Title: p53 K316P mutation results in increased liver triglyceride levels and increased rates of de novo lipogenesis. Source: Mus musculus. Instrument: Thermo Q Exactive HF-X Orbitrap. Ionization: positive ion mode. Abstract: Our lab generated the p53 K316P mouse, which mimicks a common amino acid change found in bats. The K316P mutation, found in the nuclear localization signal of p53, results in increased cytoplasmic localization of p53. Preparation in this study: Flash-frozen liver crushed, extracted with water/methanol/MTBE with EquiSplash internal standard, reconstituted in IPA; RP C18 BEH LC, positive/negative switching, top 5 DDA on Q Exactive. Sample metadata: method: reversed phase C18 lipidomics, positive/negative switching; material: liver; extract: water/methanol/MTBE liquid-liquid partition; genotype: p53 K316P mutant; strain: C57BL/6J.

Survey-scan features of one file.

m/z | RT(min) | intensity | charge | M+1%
849.623 | 11.24 | 1.2e7 | - | -
778.576 | 11.24 | 1.0e7 | 1 | 54
1595.253 | 11.24 | 9.7e6 | - | -
1654.270 | 11.24 | 9.6e6 | 1 | 85
1597.317 | 11.24 | 9.4e6 | 1 | 62
1621.270 | 11.24 | 8.4e6 | - | -
1569.234 | 11.24 | 7.3e6 | - | -
1520.280 | 11.24 | 7.2e6 | - | -
1648.288 | 11.24 | 6.6e6 | - | -
793.659 | 11.24 | 6.4e6 | 1 | 50
1521.235 | 11.24 | 3.4e6 | - | -
851.630 | 11.24 | 2.6e6 | - | -
740.524 | 11.24 | 1.5e6 | - | -
793.514 | 11.24 | 1.3e6 | - | -
747.609 | 11.24 | 1.1e6 | - | -
1544.288 | 11.26 | 1.9e7 | 1 | 97
1470.905 | 11.26 | 1.5e7 | 1 | 84
1518.272 | 11.26 | 1.4e7 | - | -
1624.220 | 11.26 | 1.2e7 | - | -
1650.237 | 11.26 | 1.0e7 | 1 | 98
730.573 | 11.26 | 7.5e6 | 1 | 46
741.628 | 11.26 | 7.2e6 | 1 | 38
722.547 | 11.26 | 7.2e6 | 1 | 40
548.541 | 11.26 | 6.7e6 | - | -
1492.889 | 11.26 | 5.6e6 | 1 | 76
734.607 | 11.26 | 4.3e6 | - | -
600.571 | 11.26 | 3.9e6 | - | -
589.557 | 11.26 | 3.7e6 | - | -
829.681 | 11.26 | 2.8e6 | - | -
1502.934 | 11.26 | 2.5e6 | - | -
823.606 | 11.28 | 1.6e7 | - | -
645.546 | 11.28 | 8.9e6 | - | -
662.572 | 11.28 | 7.5e6 | - | -
363.289 | 11.28 | 7.4e6 | - | -
777.541 | 11.28 | 6.6e6 | 1 | 36
874.668 | 11.28 | 5.4e6 | 1 | 64
1555.215 | 11.28 | 3.2e6 | - | -
643.566 | 11.28 | 2.2e6 | - | -
1610.212 | 11.30 | 1.2e7 | 1 | 113
681.582 | 11.30 | 8.4e6 | 1 | 46
574.556 | 11.30 | 5.0e6 | 1 | 41
1560.198 | 11.30 | 4.9e6 | 1 | 110
1632.184 | 11.30 | 4.2e6 | 1 | 128
614.550 | 11.30 | 3.4e6 | - | -
1606.170 | 11.30 | 3.0e6 | - | -
262.253 | 11.30 | 2.2e6 | - | -
588.533 | 11.30 | 1.7e6 | - | -
1527.169 | 11.30 | 1.6e6 | - | -
765.527 | 11.30 | 1.5e6 | - | -
844.583 | 11.30 | 1.3e6 | - | -
346.333 | 11.32 | 2.1e7 | 1 | 22
1592.162 | 11.32 | 1.7e7 | 1 | 94
1542.147 | 11.32 | 1.7e7 | 1 | 105
605.584 | 11.32 | 1.6e7 | 1 | 42
299.258 | 11.32 | 1.5e7 | - | -
754.574 | 11.32 | 9.5e6 | 1 | 49
720.554 | 11.32 | 9.4e6 | 1 | 39
579.535 | 11.32 | 9.0e6 | 1 | 47
626.513 | 11.32 | 7.6e6 | - | -
1564.130 | 11.32 | 6.3e6 | 1 | 96
853.651 | 11.32 | 6.1e6 | 1 | 29
1568.164 | 11.32 | 5.6e6 | - | -
766.576 | 11.32 | 4.5e6 | - | -
900.685 | 11.32 | 3.8e6 | - | -
870.635 | 11.32 | 3.7e6 | 1 | 55
834.539 | 11.32 | 3.6e6 | 1 | 55
569.541 | 11.32 | 3.4e6 | - | -
1570.170 | 11.32 | 2.9e6 | - | -
742.538 | 11.32 | 2.2e6 | - | -
369.337 | 11.32 | 2.1e6 | - | -
649.518 | 11.32 | 2.1e6 | - | -
537.488 | 11.32 | 1.9e6 | - | -
712.611 | 11.32 | 1.8e6 | - | -
343.296 | 11.32 | 1.8e6 | - | -
892.746 | 11.32 | 1.6e6 | - | -
523.473 | 11.32 | 1.6e6 | - | -
1550.147 | 11.32 | 1.4e6 | 1 | 113
327.253 | 11.32 | 1.0e6 | - | -
612.593 | 11.32 | 8.6e5 | - | -
764.641 | 11.35 | 2.0e7 | 1 | 54
824.653 | 11.35 | 2.0e7 | 1 | 54
667.528 | 11.35 | 1.3e7 | 1 | 52
602.587 | 11.35 | 6.9e6 | 1 | 51
1492.133 | 11.35 | 6.0e6 | 1 | 79
780.553 | 11.35 | 5.9e6 | 1 | 43
833.587 | 11.35 | 5.5e6 | - | -
603.497 | 11.35 | 5.3e6 | - | -
589.519 | 11.35 | 4.8e6 | 1 | 42
563.504 | 11.35 | 4.6e6 | 1 | 42
609.534 | 11.35 | 3.7e6 | - | -
782.655 | 11.35 | 3.6e6 | 1 | 63
646.549 | 11.35 | 3.5e6 | 1 | 38
1518.146 | 11.35 | 3.2e6 | 1 | 81
1514.117 | 11.35 | 3.0e6 | 1 | 89
820.609 | 11.35 | 2.9e6 | - | -
683.499 | 11.35 | 2.7e6 | 1 | 37
730.611 | 11.35 | 1.9e6 | - | -
1540.132 | 11.35 | 1.8e6 | 1 | 111
1590.139 | 11.35 | 1.7e6 | - | -
784.524 | 11.35 | 1.6e6 | - | -
639.497 | 11.35 | 1.5e6 | - | -
718.540 | 11.35 | 1.1e6 | - | -
1608.190 | 11.35 | 1.1e6 | - | -
790.532 | 11.37 | 4.3e6 | 1 | 53
830.606 | 11.37 | 4.0e6 | 1 | 51
819.646 | 11.37 | 3.7e6 | - | -
886.630 | 11.37 | 3.5e6 | - | -
719.544 | 11.37 | 2.1e6 | - | -
856.583 | 11.37 | 1.6e6 | - | -
325.274 | 11.37 | 1.5e6 | - | -
682.554 | 11.37 | 8.7e5 | - | -
669.546 | 11.39 | 2.7e7 | 1 | 46
830.649 | 11.39 | 2.3e7 | 1 | 55
548.504 | 11.39 | 2.1e7 | 1 | 36
341.305 | 11.39 | 2.1e7 | 1 | 25
707.501 | 11.39 | 1.7e7 | 1 | 51
790.657 | 11.39 | 1.4e7 | 1 | 59
552.608 | 11.39 | 1.3e7 | 1 | 41
626.587 | 11.39 | 7.9e6 | 1 | 46
475.415 | 11.39 | 7.5e6 | - | -
651.535 | 11.39 | 6.6e6 | - | -
666.580 | 11.39 | 6.5e6 | 1 | 52
264.269 | 11.39 | 5.9e6 | 1 | 22
385.274 | 11.39 | 5.8e6 | - | -
628.603 | 11.39 | 4.5e6 | 1 | 59
419.352 | 11.39 | 3.7e6 | - | -
338.342 | 11.39 | 3.4e6 | - | -
878.663 | 11.39 | 3.2e6 | 1 | 56
569.434 | 11.39 | 3.1e6 | - | -
756.554 | 11.39 | 2.3e6 | - | -
241.236 | 11.39 | 8.3e5 | - | -
756.632 | 11.41 | 1.2e7 | 1 | 50
576.572 | 11.41 | 1.1e7 | 1 | 42
663.575 | 11.41 | 5.3e6 | 1 | 39
551.633 | 11.41 | 4.1e6 | 1 | 21
878.604 | 11.41 | 3.8e6 | 1 | 55
848.558 | 11.41 | 2.4e6 | 1 | 42
795.609 | 11.41 | 2.2e6 | - | -
558.561 | 11.41 | 2.0e6 | - | -
765.579 | 11.41 | 1.2e6 | - | -
733.559 | 11.41 | 1.2e6 | - | -
596.598 | 11.41 | 9.8e5 | - | -
852.647 | 11.44 | 1.2e7 | - | -
888.645 | 11.44 | 4.2e6 | 1 | 67
844.620 | 11.44 | 3.3e6 | - | -
491.374 | 11.44 | 2.5e6 | 1 | 41
816.548 | 11.44 | 2.5e6 | 1 | 47
719.560 | 11.44 | 2.5e6 | - | -
1577.173 | 11.44 | 2.1e6 | 1 | 76
714.604 | 11.44 | 1.6e6 | 1 | 58
654.554 | 11.44 | 1.5e6 | - | -
312.363 | 11.44 | 9.4e5 | - | -
282.279 | 11.46 | 2.7e7 | 1 | 21
666.688 | 11.46 | 2.3e7 | 1 | 47
652.672 | 11.46 | 1.8e7 | 1 | 41
802.574 | 11.46 | 1.2e7 | 1 | 45
794.565 | 11.46 | 1.0e7 | 1 | 46
639.571 | 11.46 | 1.0e7 | 1 | 50
309.327 | 11.46 | 9.3e6 | - | -
853.678 | 11.46 | 8.4e6 | - | -
281.296 | 11.46 | 8.1e6 | - | -
704.583 | 11.46 | 6.7e6 | 1 | 47
629.512 | 11.46 | 6.5e6 | 1 | 48
389.305 | 11.46 | 6.3e6 | - | -
824.557 | 11.46 | 3.8e6 | 1 | 46
1552.170 | 11.46 | 3.8e6 | 1 | 90
392.293 | 11.46 | 3.5e6 | - | -
624.556 | 11.46 | 2.5e6 | - | -
327.337 | 11.46 | 2.4e6 | - | -
769.596 | 11.46 | 2.2e6 | - | -
697.577 | 11.46 | 2.1e6 | - | -
1295.367 | 11.46 | 2.1e6 | - | -
299.306 | 11.46 | 2.0e6 | - | -
655.529 | 11.46 | 2.0e6 | 1 | 60
327.290 | 11.46 | 1.8e6 | - | -
407.316 | 11.46 | 1.6e6 | - | -
296.295 | 11.46 | 1.6e6 | - | -
645.487 | 11.46 | 1.3e6 | - | -
226.217 | 11.46 | 7.0e5 | - | -
761.653 | 11.48 | 2.6e7 | 1 | 50
813.684 | 11.48 | 2.1e7 | 1 | 44
850.670 | 11.48 | 1.6e7 | 1 | 62
916.680 | 11.48 | 8.7e6 | 1 | 59
835.666 | 11.48 | 4.6e6 | 1 | 47
781.657 | 11.48 | 3.1e6 | - | -
763.580 | 11.48 | 2.6e6 | - | -
829.688 | 11.48 | 2.4e6 | - | -
872.651 | 11.48 | 2.3e6 | 1 | 48
830.688 | 11.48 | 2.2e6 | - | -
764.574 | 11.48 | 2.1e6 | - | -
855.670 | 11.48 | 2.0e6 | - | -
828.551 | 11.48 | 1.9e6 | - | -
678.568 | 11.48 | 1.9e6 | - | -
725.510 | 11.48 | 1.7e6 | - | -
768.590 | 11.48 | 1.4e6 | - | -
657.509 | 11.48 | 1.3e6 | - | -
550.557 | 11.48 | 1.3e6 | - | -
757.557 | 11.48 | 1.0e6 | - | -
904.693 | 11.48 | 9.3e5 | - | -
669.582 | 11.48 | 8.6e5 | - | -
827.663 | 11.50 | 1.3e7 | - | -
1197.798 | 11.50 | 4.9e6 | 1 | 76
628.565 | 11.50 | 2.5e6 | - | -
388.394 | 11.50 | 1.3e6 | - | -
660.591 | 11.50 | 1.2e6 | - | -
620.598 | 11.50 | 1.1e6 | - | -
1506.904 | 11.53 | 2.6e7 | 1 | 84
1466.911 | 11.53 | 1.1e7 | 1 | 77
876.686 | 11.53 | 9.9e6 | 1 | 56
846.636 | 11.53 | 8.0e6 | 1 | 42
1501.948 | 11.53 | 3.7e6 | 1 | 85
666.591 | 11.53 | 2.3e6 | - | -
829.593 | 11.53 | 9.8e5 | - | -
828.649 | 11.55 | 1.7e7 | 1 | 49
770.604 | 11.55 | 1.3e7 | 1 | 49
736.562 | 11.55 | 1.2e7 | 1 | 47
755.644 | 11.55 | 5.0e6 | - | -
642.590 | 11.55 | 2.8e6 | - | -
652.536 | 11.55 | 2.1e6 | - | -
913.649 | 11.55 | 2.0e6 | - | -
703.547 | 11.55 | 1.4e6 | - | -
1171.782 | 11.57 | 8.1e6 | 1 | 75
1281.842 | 11.57 | 6.0e6 | 1 | 59
562.556 | 11.57 | 5.0e6 | 1 | 42
632.635 | 11.57 | 4.9e6 | 1 | 53
654.580 | 11.57 | 4.2e6 | - | -
767.540 | 11.57 | 4.1e6 | - | -
794.688 | 11.57 | 3.8e6 | - | -
1149.800 | 11.57 | 3.7e6 | 1 | 77
602.549 | 11.57 | 3.7e6 | - | -
614.588 | 11.57 | 3.5e6 | 1 | 57
1263.831 | 11.57 | 2.6e6 | 1 | 74
1303.824 | 11.57 | 2.3e6 | 1 | 62
714.579 | 11.57 | 1.9e6 | - | -
659.595 | 11.57 | 1.2e6 | - | -
841.581 | 11.57 | 9.6e5 | - | -
664.627 | 11.57 | 9.0e5 | - | -
806.607 | 11.59 | 1.4e7 | 1 | 47
751.564 | 11.59 | 7.9e6 | 1 | 55
666.640 | 11.59 | 7.7e6 | - | -
1265.846 | 11.59 | 5.0e6 | 1 | 88
729.583 | 11.59 | 5.0e6 | - | -
694.546 | 11.59 | 4.7e6 | - | -
794.643 | 11.59 | 4.6e6 | - | -
828.692 | 11.59 | 4.4e6 | - | -
688.588 | 11.59 | 4.3e6 | - | -
648.629 | 11.59 | 3.5e6 | - | -
545.509 | 11.59 | 3.4e6 | - | -
672.564 | 11.59 | 3.1e6 | - | -
1189.767 | 11.59 | 2.6e6 | 1 | 87
1287.830 | 11.59 | 2.4e6 | - | -
698.593 | 11.59 | 2.3e6 | - | -
1247.838 | 11.59 | 2.1e6 | - | -
387.290 | 11.59 | 1.0e6 | - | -
850.570 | 11.59 | 9.6e5 | - | -
287.237 | 11.62 | 1.3e7 | - | -
269.227 | 11.62 | 8.8e6 | - | -
683.597 | 11.62 | 6.4e6 | 1 | 50
1262.050 | 11.62 | 4.5e6 | 1 | 94
690.602 | 11.62 | 2.6e6 | - | -
750.560 | 11.62 | 2.1e6 | - | -
483.368 | 11.62 | 1.7e6 | - | -
879.742 | 11.62 | 1.6e6 | - | -
425.326 | 11.62 | 1.6e6 | - | -
624.507 | 11.62 | 1.4e6 | - | -
704.617 | 11.62 | 1.3e6 | - | -
365.278 | 11.62 | 1.3e6 | - | -
832.625 | 11.62 | 1.2e6 | - | -
290.269 | 11.62 | 1.1e6 | - | -
1211.749 | 11.62 | 1.0e6 | - | -
814.552 | 11.62 | 1.0e6 | - | -
324.326 | 11.62 | 1.0e6 | - | -
226.217 | 11.62 | 8.2e5 | - | -
551.504 | 11.64 | 2.6e7 | 1 | 38
802.573 | 11.64 | 1.1e7 | 1 | 52
368.425 | 11.64 | 1.0e7 | - | -
1090.761 | 11.64 | 6.6e6 | - | -
778.656 | 11.64 | 5.9e6 | 1 | 60
803.672 | 11.64 | 4.4e6 | 1 | 73
420.324 | 11.64 | 3.7e6 | - | -
852.684 | 11.64 | 3.0e6 | - | -
898.786 | 11.64 | 2.3e6 | 1 | 49
619.565 | 11.64 | 2.1e6 | - | -
900.801 | 11.64 | 2.1e6 | 1 | 55
1108.779 | 11.64 | 2.0e6 | - | -
616.603 | 11.64 | 1.8e6 | - | -
873.774 | 11.64 | 1.7e6 | - | -
682.635 | 11.64 | 1.4e6 | - | -
849.703 | 11.64 | 1.4e6 | - | -
538.540 | 11.64 | 1.2e6 | - | -
415.212 | 11.64 | 1.1e6 | - | -
724.609 | 11.64 | 1.1e6 | - | -
665.461 | 11.64 | 1.0e6 | - | -
1036.771 | 11.64 | 8.6e5 | - | -
713.612 | 11.64 | 7.1e5 | - | -
875.713 | 11.64 | 6.8e5 | - | -
621.546 | 11.66 | 2.3e7 | 1 | 42
591.496 | 11.66 | 1.8e7 | 1 | 44
730.575 | 11.66 | 1.8e7 | 1 | 43
595.530 | 11.66 | 1.5e7 | 1 | 43
640.624 | 11.66 | 1.2e7 | 1 | 52
1264.064 | 11.66 | 8.4e6 | 1 | 71
744.626 | 11.66 | 7.9e6 | 1 | 55
586.541 | 11.66 | 6.3e6 | - | -
265.253 | 11.66 | 6.1e6 | - | -
718.611 | 11.66 | 5.9e6 | 1 | 51
622.613 | 11.66 | 4.7e6 | - | -
279.094 | 11.66 | 4.2e6 | - | -
1186.019 | 11.66 | 3.6e6 | 1 | 116
247.242 | 11.66 | 3.1e6 | - | -
411.347 | 11.66 | 3.0e6 | - | -
439.378 | 11.66 | 2.6e6 | - | -
329.167 | 11.66 | 1.8e6 | - | -
914.661 | 11.66 | 1.8e6 | - | -
531.405 | 11.66 | 1.6e6 | - | -
753.565 | 11.66 | 1.5e6 | - | -
740.677 | 11.66 | 1.4e6 | - | -
726.624 | 11.66 | 1.3e6 | - | -
522.598 | 11.66 | 1.1e6 | - | -
903.820 | 11.66 | 1.0e6 | - | -
284.331 | 11.66 | 9.9e5 | - | -
467.410 | 11.68 | 2.6e6 | - | -
918.695 | 11.68 | 2.3e6 | 1 | 71
808.620 | 11.68 | 1.8e6 | - | -
704.555 | 11.68 | 1.8e6 | - | -
495.441 | 11.68 | 1.8e6 | - | -
311.258 | 11.68 | 1.3e6 | - | -
696.651 | 11.68 | 1.3e6 | - | -
656.619 | 11.68 | 1.1e6 | - | -
453.358 | 11.68 | 1.0e6 | - | -
752.640 | 11.71 | 1.2e7 | 1 | 53
665.590 | 11.71 | 8.8e6 | 1 | 28
367.321 | 11.71 | 8.0e6 | 1 | 27
647.561 | 11.71 | 7.8e6 | 1 | 43
365.305 | 11.71 | 7.2e6 | 1 | 23
770.646 | 11.71 | 5.5e6 | 1 | 50
590.587 | 11.71 | 5.1e6 | - | -
1290.075 | 11.71 | 1.1e6 | - | -
782.605 | 11.73 | 1.7e7 | 1 | 55
888.645 | 11.73 | 1.1e7 | - | -
854.606 | 11.73 | 7.8e6 | - | -
864.646 | 11.73 | 5.6e6 | - | -
1203.857 | 11.73 | 1.8e6 | - | -
630.619 | 11.73 | 1.8e6 | - | -
845.712 | 11.73 | 1.5e6 | - | -
877.804 | 11.73 | 1.2e6 | - | -
337.274 | 11.75 | 2.7e7 | 1 | 23
776.593 | 11.75 | 2.7e7 | 1 | 48
1605.317 | 11.75 | 1.7e7 | - | -
756.589 | 11.75 | 5.1e6 | 1 | 49
913.606 | 11.75 | 2.2e6 | - | -
1653.325 | 11.78 | 1.0e7 | - | -
529.462 | 11.78 | 7.1e6 | - | -
1681.355 | 11.78 | 6.8e6 | 1 | 86
1665.319 | 11.78 | 5.0e6 | - | -
1595.254 | 11.78 | 3.6e6 | - | -
283.263 | 11.78 | 1.1e6 | - | -
1655.343 | 11.80 | 1.1e7 | 1 | 92
1641.325 | 11.80 | 5.7e6 | - | -
1571.247 | 11.80 | 5.3e6 | 1 | 81
1202.858 | 11.80 | 3.3e6 | - | -
839.702 | 11.82 | 7.3e6 | 1 | 65
1622.829 | 11.82 | 5.1e6 | - | -
218.685 | 11.82 | 4.2e6 | - | -
1216.489 | 11.82 | 4.2e6 | 1 | 35
1216.992 | 11.82 | 2.8e6 | - | -
758.640 | 11.82 | 2.1e6 | - | -
664.623 | 11.82 | 1.9e6 | - | -
1614.297 | 11.84 | 8.5e6 | 1 | 77
758.607 | 11.84 | 4.7e6 | 1 | 36
1570.239 | 11.84 | 2.9e6 | - | -
617.589 | 11.84 | 2.4e6 | - | -
886.587 | 11.84 | 2.3e6 | - | -
1586.325 | 11.86 | 1.3e7 | - | -
1596.819 | 11.86 | 1.0e7 | 1 | 92
1609.820 | 11.86 | 8.6e6 | 1 | 74
1586.821 | 11.86 | 8.1e6 | - | -
1573.260 | 11.86 | 7.5e6 | - | -
646.613 | 11.86 | 6.1e6 | - | -
1545.231 | 11.86 | 4.9e6 | 1 | 110
610.594 | 11.86 | 3.6e6 | - | -
226.120 | 11.86 | 3.5e6 | - | -
887.591 | 11.86 | 2.2e6 | - | -
1202.979 | 11.89 | 5.7e6 | 2 | 115
1561.259 | 11.89 | 5.7e6 | - | -
594.582 | 11.89 | 4.5e6 | - | -
1563.268 | 11.89 | 3.2e6 | - | -
766.551 | 11.89 | 3.1e6 | - | -
363.290 | 11.89 | 2.9e6 | - | -
1583.248 | 11.89 | 2.6e6 | 1 | 119
1619.330 | 11.91 | 1.6e7 | 1 | 96
262.253 | 11.91 | 1.2e7 | 1 | 18
620.598 | 11.91 | 1.1e7 | 1 | 44
824.620 | 11.91 | 1.0e7 | - | -
800.618 | 11.91 | 8.0e6 | 1 | 52
876.686 | 11.91 | 6.6e6 | 1 | 41
664.587 | 11.91 | 6.4e6 | 1 | 50
626.585 | 11.91 | 5.4e6 | 1 | 56
894.694 | 11.91 | 5.3e6 | 1 | 61
628.550 | 11.91 | 4.7e6 | - | -
